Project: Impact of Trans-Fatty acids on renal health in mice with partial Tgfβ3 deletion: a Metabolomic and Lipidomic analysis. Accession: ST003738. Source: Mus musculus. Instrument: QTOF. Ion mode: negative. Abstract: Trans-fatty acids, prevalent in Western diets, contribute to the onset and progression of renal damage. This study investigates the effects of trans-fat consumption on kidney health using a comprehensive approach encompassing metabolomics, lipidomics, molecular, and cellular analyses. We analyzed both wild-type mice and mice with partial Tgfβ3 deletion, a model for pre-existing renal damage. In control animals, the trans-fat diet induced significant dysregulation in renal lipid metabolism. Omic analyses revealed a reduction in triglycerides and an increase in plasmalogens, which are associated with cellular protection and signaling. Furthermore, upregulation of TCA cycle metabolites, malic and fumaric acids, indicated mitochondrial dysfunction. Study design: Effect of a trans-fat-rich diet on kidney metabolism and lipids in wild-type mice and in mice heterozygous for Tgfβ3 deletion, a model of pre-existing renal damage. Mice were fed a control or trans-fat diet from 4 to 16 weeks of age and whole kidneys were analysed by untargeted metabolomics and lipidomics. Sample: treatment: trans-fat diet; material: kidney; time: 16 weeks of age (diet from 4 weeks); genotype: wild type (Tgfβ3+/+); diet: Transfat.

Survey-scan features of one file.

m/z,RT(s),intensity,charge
952.948,2012,1.2e3,-
248.888,2012,1.1e3,-
86.953,2012,1.1e3,-
732.964,2012,1.0e3,-
870.947,2012,9.1e2,-
422.971,2013,3.0e3,-
478.975,2013,2.9e3,-
972.935,2013,2.8e3,-
208.985,2013,2.5e3,-
628.965,2013,2.5e3,-
824.946,2013,2.2e3,-
1022.931,2013,2.1e3,-
203.889,2013,1.7e3,-
182.897,2013,1.6e3,-
270.866,2013,1.6e3,-
889.938,2013,1.6e3,-
308.981,2013,1.4e3,-
167.874,2013,1.4e3,-
234.868,2013,1.4e3,-
902.952,2013,1.2e3,-
928.945,2013,1.0e3,-
682.966,2013,9.9e2,-
169.823,2013,9.8e2,-
640.968,2014,2.9e3,-
654.982,2014,2.8e3,-
604.985,2014,2.7e3,-
372.975,2014,2.6e3,-
258.982,2014,2.5e3,-
728.959,2014,2.4e3,-
678.963,2014,2.3e3,-
578.968,2014,2.2e3,-
590.971,2014,2.1e3,-
778.955,2014,2.0e3,-
344.979,2014,1.8e3,-
828.952,2014,1.7e3,-
451.873,2014,1.3e3,-
878.949,2014,1.3e3,-
1115.989,2014,1.2e3,-
499.968,2014,1.2e3,-
473.283,2014,1.1e3,-
